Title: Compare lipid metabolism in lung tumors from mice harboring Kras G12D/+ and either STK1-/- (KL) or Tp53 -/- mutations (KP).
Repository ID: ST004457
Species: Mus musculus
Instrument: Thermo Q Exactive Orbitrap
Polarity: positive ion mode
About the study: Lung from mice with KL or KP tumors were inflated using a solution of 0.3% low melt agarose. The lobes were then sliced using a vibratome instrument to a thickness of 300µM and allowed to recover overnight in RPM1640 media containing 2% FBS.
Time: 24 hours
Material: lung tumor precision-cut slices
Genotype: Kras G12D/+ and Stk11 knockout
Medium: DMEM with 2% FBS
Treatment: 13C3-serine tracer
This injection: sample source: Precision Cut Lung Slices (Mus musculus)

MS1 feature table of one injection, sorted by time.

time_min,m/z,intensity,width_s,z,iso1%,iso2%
6.24,259.154,1.1e6,5,1,14,-
6.25,498.284,1.3e6,4,1,23,-
6.25,643.285,9.3e5,6,1,32,-
6.25,597.303,9.0e5,5,1,32,-
6.25,666.397,8.8e5,6,1,30,-
6.26,603.292,3.0e6,5,1,31,7
6.26,458.292,2.8e6,5,1,22,-
6.26,476.303,2.6e6,5,1,20,3
6.26,627.292,2.3e6,5,1,31,7
6.26,385.273,1.8e6,5,1,27,-
6.26,621.303,1.7e6,5,1,32,8
6.26,579.292,1.5e6,6,1,30,-
6.26,304.289,1.3e6,6,1,19,-
6.26,645.303,1.2e6,5,1,36,-
6.26,440.282,1.1e6,5,1,26,-
6.26,667.285,8.1e5,6,1,35,10
6.27,396.332,3.1e6,6,1,17,-
6.27,379.305,7.0e5,6,1,21,-
6.28,492.308,3.6e6,6,1,27,4
6.29,573.292,7.3e5,6,1,34,-
6.29,279.159,7.6e6,6,1,18,-
6.29,298.347,6.3e6,8,1,21,2
6.29,490.290,6.2e6,5,1,23,-
6.29,301.141,3.7e6,6,1,18,-
6.29,546.282,1.2e6,7,1,30,8
6.29,570.282,8.8e5,6,1,44,19
6.29,281.247,7.6e5,16,1,18,-
6.30,273.185,3.6e6,6,1,20,-
6.31,674.504,1.2e6,5,1,34,10
6.31,385.305,1.0e6,5,1,22,-
6.32,339.289,1.8e6,7,1,24,-
6.33,596.355,2.9e6,5,1,27,5
6.35,335.279,1.9e6,6,1,18,-
6.35,352.305,1.3e6,6,1,16,-
6.35,531.269,1.5e6,5,1,29,-
6.36,509.287,3.8e6,5,1,26,4
6.36,539.276,3.3e6,5,1,30,5
6.36,491.276,3.1e6,5,1,28,6
6.36,557.287,3.1e6,5,1,30,6
6.36,579.269,1.7e6,5,1,32,6
6.36,515.276,1.6e6,5,1,29,5
6.36,533.287,1.5e6,5,1,24,-
6.36,473.265,1.3e6,5,1,27,-
6.37,630.478,1.9e6,5,1,34,7
6.37,741.645,7.9e5,4,1,51,-
6.38,393.308,6.6e6,7,1,21,5
6.38,610.371,3.6e6,6,1,31,6
6.38,349.180,1.2e6,7,-,-,-
6.42,430.375,1.1e6,8,-,-,-
6.42,586.452,3.0e6,5,1,32,6
6.42,291.253,2.5e6,6,1,18,-
6.42,420.310,1.5e6,5,1,27,-
6.43,308.279,8.2e5,6,1,16,15
6.44,542.323,2.1e6,5,1,33,-
6.45,416.336,4.0e6,6,1,22,-
6.45,507.268,1.2e6,5,1,27,-
6.45,485.287,1.2e6,5,1,23,25
6.46,313.273,6.4e6,6,1,19,2
6.46,506.264,1.9e6,5,-,-,-
6.46,527.356,1.5e6,5,1,24,-
6.46,299.305,9.9e5,9,-,-,-
6.48,655.315,8.6e5,5,1,36,-
6.49,573.303,5.6e6,5,1,24,7
6.49,542.426,4.2e6,5,1,30,5
6.49,595.285,2.3e6,6,1,28,6
6.50,276.289,2.3e6,5,1,17,-
6.50,356.246,1.1e6,5,1,18,-
6.52,638.402,1.5e6,5,1,33,8
6.53,498.281,1.6e6,6,1,33,31
6.53,501.291,1.2e6,6,1,24,-
6.54,398.326,6.4e6,8,1,25,-
6.55,498.399,4.1e6,5,1,27,4
6.55,426.261,2.0e6,5,1,21,5
6.55,553.372,7.2e5,7,1,30,-
6.56,532.279,9.6e5,6,-,-,-
6.56,524.298,8.8e5,6,1,29,-
6.59,542.323,5.2e6,5,1,31,5
6.60,584.472,8.3e5,5,1,38,-
6.61,313.273,7.8e6,6,1,21,2
6.61,507.269,5.2e6,5,1,23,5
6.61,303.289,3.5e6,6,1,18,-
6.61,383.246,2.3e6,5,1,19,-
6.61,320.315,2.2e6,6,1,19,-
6.61,452.277,2.2e6,6,1,25,-
6.61,400.272,1.0e6,6,1,20,-
6.61,405.227,7.4e5,6,1,20,-
6.62,449.266,5.6e6,5,1,24,3
6.62,454.373,3.2e6,6,1,24,6
6.63,518.323,3.6e6,6,1,28,5
6.63,540.446,1.8e6,5,1,28,6
6.63,652.418,1.0e6,5,1,34,-
6.63,496.419,3.2e6,5,1,26,5
6.63,576.377,1.2e6,5,1,29,-
6.63,457.349,8.1e5,5,1,27,-
6.64,332.331,7.4e6,10,1,24,3
6.64,488.325,5.3e6,5,1,22,5
6.64,444.298,4.0e6,5,1,21,4
6.64,347.315,3.6e6,5,1,24,-
6.64,452.394,3.5e6,5,1,24,2
6.64,532.351,3.4e6,5,1,26,4
6.64,449.254,1.4e6,4,1,28,-
6.64,493.281,9.8e5,4,-,-,-
6.64,511.302,9.2e5,5,1,25,-
6.65,364.341,4.3e6,5,1,22,3
6.65,339.289,3.7e6,6,1,25,3
6.65,408.368,3.3e6,5,1,26,3
6.65,391.341,1.6e6,5,1,21,-
6.65,351.298,8.0e5,5,1,23,21
6.67,500.276,1.2e6,6,1,29,10
6.67,386.326,7.8e5,6,1,30,-
6.68,581.308,2.3e6,5,1,29,6
6.69,482.324,7.5e6,6,1,24,4
6.69,487.356,4.1e6,5,1,26,3
6.69,599.318,1.2e6,6,1,33,8
6.70,410.347,2.7e6,5,1,18,-
6.70,655.315,8.1e5,5,1,33,9
6.70,546.399,8.1e5,6,1,35,-
6.72,403.232,2.7e6,6,1,22,3
6.72,329.159,1.2e6,5,1,18,-
6.72,688.520,8.0e5,5,1,34,-
6.73,532.279,2.1e6,8,-,-,-
6.73,524.297,1.9e6,7,1,31,9
6.73,553.372,1.7e6,8,1,33,-
6.73,517.328,9.2e5,7,1,27,-
6.74,666.433,4.1e6,5,1,34,7
6.74,280.263,1.2e6,6,1,17,-
6.74,397.331,1.1e6,13,1,24,-
6.74,298.274,9.9e5,17,-,-,-
6.75,688.415,9.0e5,6,1,39,-
6.75,442.352,7.0e5,7,1,29,-
6.78,452.277,7.0e6,6,1,22,5
6.78,445.308,1.3e6,6,1,25,-
6.78,349.294,1.2e6,6,1,19,-
6.78,644.494,8.1e5,6,1,41,-
6.78,474.259,7.0e5,6,1,30,-
6.79,366.321,1.1e6,5,1,17,28
6.79,502.373,8.5e5,7,1,25,-
6.80,511.303,4.5e6,5,1,29,4
6.80,533.284,1.9e6,6,1,24,-
6.81,493.293,3.9e6,5,-,-,-
6.81,475.281,1.5e6,5,1,24,-
6.83,559.324,4.2e6,5,1,28,4
6.83,424.342,4.0e6,5,1,24,3
6.83,542.321,7.3e6,5,1,28,-
6.83,332.320,2.0e6,6,1,19,-
6.84,313.321,2.8e6,13,1,22,-
6.84,600.467,1.4e6,5,1,32,7
6.85,706.428,1.5e6,7,1,36,8
6.85,708.408,7.2e5,7,-,-,-
6.86,566.321,5.3e6,6,1,31,-
6.86,590.321,3.0e6,6,1,35,-
6.86,476.311,7.5e5,6,1,32,-
6.87,454.329,7.5e6,6,1,24,3
6.87,574.339,4.9e6,5,1,29,5
6.87,592.350,2.5e6,5,1,24,6
6.87,448.342,2.3e6,5,1,29,4
6.87,614.332,1.0e6,6,1,34,-
6.87,452.313,9.1e5,5,1,25,-
6.88,509.337,3.1e6,6,1,24,-
6.88,486.349,1.0e6,5,-,-,-
6.88,398.326,1.0e6,7,1,23,-
6.89,504.306,3.2e6,5,1,25,3
6.89,305.268,1.6e6,5,1,17,-
6.89,387.129,1.1e6,6,1,22,-
6.91,517.329,5.9e6,7,1,26,5
6.91,556.441,1.7e6,5,1,32,6
6.91,539.311,8.0e5,6,1,23,-
6.91,284.294,7.9e5,7,1,19,9
6.93,478.293,5.0e6,6,1,25,6
6.94,382.262,1.2e6,5,1,24,-
6.94,704.412,8.2e5,15,1,39,-
6.95,526.292,7.5e6,5,1,30,9
6.95,524.274,1.8e6,5,1,27,-
6.95,508.339,1.3e6,6,-,-,-
6.95,548.274,9.3e5,5,1,32,9
6.95,722.423,7.2e5,9,1,46,-
6.96,410.266,2.3e6,5,1,19,-
6.96,412.282,9.1e5,5,1,20,-
6.96,348.274,8.7e5,6,1,17,-
6.97,445.308,7.3e6,5,1,22,3
6.97,467.290,7.6e5,4,1,24,-
6.97,311.294,3.3e6,5,1,22,-
6.97,413.348,7.9e5,4,1,22,-
6.99,512.415,2.1e6,5,1,29,5
6.99,526.315,1.3e6,5,1,26,-
6.99,261.242,1.0e6,5,1,16,-
7.00,504.334,5.0e6,5,1,23,5
7.00,486.323,4.7e6,5,1,24,-
7.00,332.320,2.1e6,5,1,21,6
7.00,468.313,1.5e6,4,1,25,-
7.01,326.378,7.8e6,8,1,22,2
7.02,558.295,1.2e6,6,1,26,7
7.02,582.295,8.8e5,6,1,33,-
7.03,603.387,7.2e5,6,1,33,-
7.04,579.387,8.9e5,6,-,-,-
7.05,624.386,1.2e6,6,1,35,11
7.05,443.326,1.1e6,4,1,29,-
7.06,672.384,7.9e5,4,1,47,-
7.07,650.402,5.1e6,6,1,36,7
7.08,636.386,3.4e6,6,1,35,7
7.08,468.389,2.9e6,5,1,24,4
7.08,356.315,9.6e5,5,1,20,-
7.09,548.274,1.4e6,4,1,28,-
7.10,570.355,1.7e6,6,1,43,8
7.10,422.323,1.2e6,6,1,27,-
7.11,480.345,1.2e6,6,-,-,-
7.11,524.274,1.8e6,8,1,28,-
7.13,508.339,2.3e6,9,1,28,8
7.14,478.329,1.5e6,5,1,33,8
7.15,526.312,7.3e5,6,-,-,-
7.16,534.295,2.5e6,9,-,-,-
7.16,718.428,1.2e6,7,1,37,12
7.17,424.363,2.8e6,5,1,21,-
7.17,555.387,1.9e6,8,1,26,-
7.17,452.277,1.1e6,5,1,19,-
7.17,323.175,7.3e5,6,1,24,-
7.19,546.355,1.9e6,6,1,29,7
7.20,528.308,8.2e5,5,1,31,-
7.22,622.407,9.4e5,8,-,-,-
7.22,638.402,9.2e5,10,-,-,-
7.23,307.333,4.0e6,8,1,18,-
7.23,313.273,2.8e6,6,1,19,-
7.23,476.274,1.9e6,5,1,21,-
7.24,282.279,5.5e6,7,1,25,18
7.24,676.417,4.4e6,6,1,34,5
7.24,289.323,3.4e6,8,1,18,-
7.24,682.428,1.3e6,6,1,40,9
7.24,668.412,1.2e6,5,1,34,-
7.24,698.399,8.1e5,5,1,33,-
7.24,351.229,6.7e6,4,1,24,2
7.24,300.289,6.0e6,7,1,25,17
7.24,648.385,4.6e6,5,1,31,5
7.24,634.368,3.4e6,4,1,29,4
7.24,329.247,1.8e6,5,1,23,-
7.24,373.211,7.1e5,4,1,28,-
7.25,402.357,5.8e6,6,1,25,3
7.25,421.339,1.4e6,4,1,20,21
7.25,381.335,1.2e6,6,1,27,-
7.25,258.279,8.8e5,6,1,20,-
7.26,399.358,8.2e6,5,1,24,3
7.26,616.358,8.3e5,4,1,30,-
7.27,570.355,5.6e6,4,1,32,6
7.27,380.336,1.9e6,5,-,-,-
7.27,623.316,1.7e6,3,1,29,7
7.27,341.304,1.7e6,6,1,23,-
7.27,363.310,1.5e6,5,1,22,-
7.27,285.242,1.2e6,9,1,21,-
7.27,336.325,1.0e6,9,1,26,-
7.27,592.337,8.7e5,3,1,36,-
7.28,601.334,5.2e6,4,1,30,5
7.28,662.402,1.8e6,4,1,34,-
7.29,608.391,1.1e6,7,1,39,-
7.30,538.314,1.1e6,5,-,-,-
7.31,520.327,1.7e6,14,-,-,-
7.31,515.312,1.4e6,7,-,-,-
7.31,478.329,2.2e6,7,-,-,-
7.32,526.313,3.6e6,8,1,39,9
7.32,529.323,1.5e6,7,-,-,-
7.32,507.824,7.2e5,6,-,-,-
7.34,479.333,1.0e6,5,-,-,-
7.34,515.813,9.1e5,6,-,-,-
7.35,552.328,1.4e6,6,1,32,-
7.36,404.315,3.1e6,6,1,31,-
7.37,322.274,1.2e6,6,1,28,-
7.38,528.307,1.8e6,6,1,30,-
7.38,370.331,2.0e6,6,1,25,-
7.38,319.284,1.4e6,6,1,19,-
7.39,426.357,7.0e6,7,1,24,5
7.40,546.355,2.4e6,7,1,34,-
7.41,534.295,3.4e6,14,1,34,8
7.41,315.174,2.1e6,5,1,25,-
7.41,690.433,1.4e6,12,1,44,-
7.41,495.309,1.3e6,5,-,-,-
7.41,708.444,8.3e5,6,1,42,-
7.42,336.326,2.4e6,7,1,23,-
7.42,513.318,1.8e6,5,1,33,-
7.42,492.325,9.1e5,5,-,-,-
7.43,475.297,2.3e6,5,1,27,24
7.43,555.387,2.2e6,8,-,-,-
7.43,444.368,1.1e6,6,1,28,-
7.44,436.282,2.0e6,6,1,32,6
7.45,303.253,3.9e6,5,1,18,-
7.45,313.273,1.6e6,9,1,22,-
7.45,285.242,5.7e6,6,1,18,-
7.45,620.391,1.9e6,12,1,37,-
7.45,623.410,1.4e6,16,-,-,-
7.46,476.274,4.5e6,7,1,24,6
7.46,622.371,3.0e6,7,1,30,-
7.46,325.234,1.7e6,6,1,19,-
7.48,480.308,4.7e6,6,1,25,6
7.48,409.331,4.1e6,6,1,26,3
7.49,309.349,5.0e6,10,1,20,-
7.49,622.407,4.0e6,15,-,-,-
7.49,606.376,1.1e6,8,1,36,-
7.49,504.307,9.1e5,6,1,29,9
7.49,305.315,6.9e5,9,-,-,-
7.50,302.305,3.6e6,9,-,-,-
7.50,303.308,2.0e6,9,-,-,-
7.50,570.355,1.1e6,6,1,32,-
7.50,428.373,7.2e5,7,1,29,-
7.51,275.258,1.4e6,5,1,17,-
7.52,304.312,4.1e6,10,-,-,-
7.52,610.371,8.7e5,6,1,33,-
7.53,636.386,3.7e6,9,1,31,6
7.53,636.423,2.8e6,9,1,35,-
7.53,342.336,8.1e5,13,1,28,-
7.54,608.392,9.7e5,6,-,-,-
7.55,360.362,1.6e6,11,1,26,-
7.56,352.320,4.0e6,6,1,22,3
7.56,632.391,2.3e6,6,1,38,-
7.56,351.206,1.5e6,6,1,25,-
7.56,462.297,1.2e6,6,1,33,-
7.56,430.331,1.0e6,5,1,29,-
7.56,578.345,8.2e5,8,1,35,-
7.57,694.465,8.4e5,6,-,-,-
7.58,572.370,1.7e6,6,1,33,5
7.58,560.310,1.3e6,6,1,22,-
7.58,581.403,1.0e6,5,1,24,-
7.58,414.357,9.2e5,6,1,24,-
7.59,515.387,7.4e6,5,1,27,4
7.59,638.439,1.4e6,5,1,41,9
7.61,646.407,5.1e6,7,1,38,6
7.61,564.366,9.6e5,6,1,29,-
7.62,660.423,2.8e6,6,1,34,5
7.62,624.386,9.9e5,6,1,36,-
7.62,417.336,8.4e5,6,-,-,-
7.63,379.237,1.4e6,5,1,26,-
7.63,303.231,7.6e5,9,1,19,-
7.64,255.232,8.3e5,10,-,-,-
7.65,716.449,2.2e6,6,1,39,-
7.65,578.381,1.4e6,7,1,31,5
7.67,348.289,3.9e6,6,1,23,-
7.67,353.245,3.2e6,5,1,21,-
7.67,688.499,1.8e6,6,1,41,11
7.68,510.355,5.3e6,9,1,27,-
7.68,693.454,1.6e6,5,-,-,-
7.68,738.431,8.8e5,5,1,43,-
7.68,272.294,8.7e5,10,-,-,-
7.68,268.300,7.4e5,8,1,22,-
7.69,532.337,3.8e6,5,1,28,5
7.69,502.290,3.4e6,5,1,25,5
7.69,403.305,2.9e6,5,1,22,-
7.69,522.319,2.2e6,6,1,28,7
7.69,530.323,1.2e6,6,1,32,-
7.69,574.350,8.8e5,6,1,35,-
7.69,504.308,8.7e5,7,1,31,-
7.69,548.370,7.6e5,5,1,41,-
7.70,704.447,6.4e6,5,1,34,7
7.70,425.287,6.0e6,5,1,26,3
7.70,473.339,3.0e6,5,1,25,-
7.70,566.381,2.2e6,6,1,31,6
7.70,344.261,2.0e6,12,1,21,-
7.70,355.251,8.7e5,7,1,24,-
7.70,662.400,8.0e5,6,1,39,-
7.70,365.277,7.9e5,10,-,-,-
7.71,261.088,7.6e5,5,-,-,-
7.72,311.258,4.8e6,6,1,21,-
7.72,602.370,1.9e6,5,1,31,44
7.72,346.295,1.3e6,6,1,17,-
7.72,676.415,1.3e6,5,1,41,-
7.72,642.363,7.2e5,5,1,34,-
7.72,536.334,4.0e6,6,1,29,6
7.72,668.389,3.2e6,6,1,40,-
7.72,634.405,2.3e6,5,1,32,-
7.72,343.295,1.6e6,36,-,-,-
7.72,371.326,1.0e6,36,1,22,-
7.72,367.224,8.8e5,5,1,24,-
7.72,504.333,8.3e5,5,-,-,-
7.72,439.377,7.7e5,7,-,-,-
7.73,429.318,3.1e6,5,1,22,-
7.73,658.406,7.2e5,8,1,38,-
7.74,357.240,1.6e6,5,1,28,-
7.74,648.423,8.3e5,7,1,42,-
7.74,434.339,7.3e5,7,-,-,-
7.75,580.397,3.3e6,7,1,31,-
7.75,317.247,3.1e6,5,1,20,-
7.75,594.352,1.5e6,5,1,32,-
7.76,572.371,3.6e6,5,1,32,6
7.76,269.247,1.8e6,5,1,18,-
7.77,301.211,1.9e6,10,-,-,-
7.77,380.337,1.6e6,5,1,21,-
7.79,545.360,1.5e6,8,1,28,-
7.79,682.405,1.7e6,6,1,41,-
7.79,518.301,9.4e5,9,1,34,-
7.79,410.293,8.4e5,5,1,20,-
7.80,660.423,6.4e6,6,1,37,-
7.80,628.499,7.9e5,5,1,37,-
7.81,514.380,1.6e6,6,-,-,-
7.82,520.316,1.1e6,6,1,30,-
7.82,538.350,1.0e6,5,1,28,-
7.82,389.268,8.0e5,6,1,28,-
7.85,556.397,4.5e6,6,1,28,6
7.86,532.365,2.2e6,5,1,35,3
7.86,578.379,1.4e6,6,1,35,-
7.86,327.231,4.5e6,5,1,22,3
7.86,530.324,3.5e6,5,1,29,-
7.86,514.355,1.9e6,5,-,-,-
7.86,360.352,7.5e5,5,1,27,-
7.87,280.263,5.5e6,5,1,20,-
7.87,584.473,8.7e5,6,-,-,-
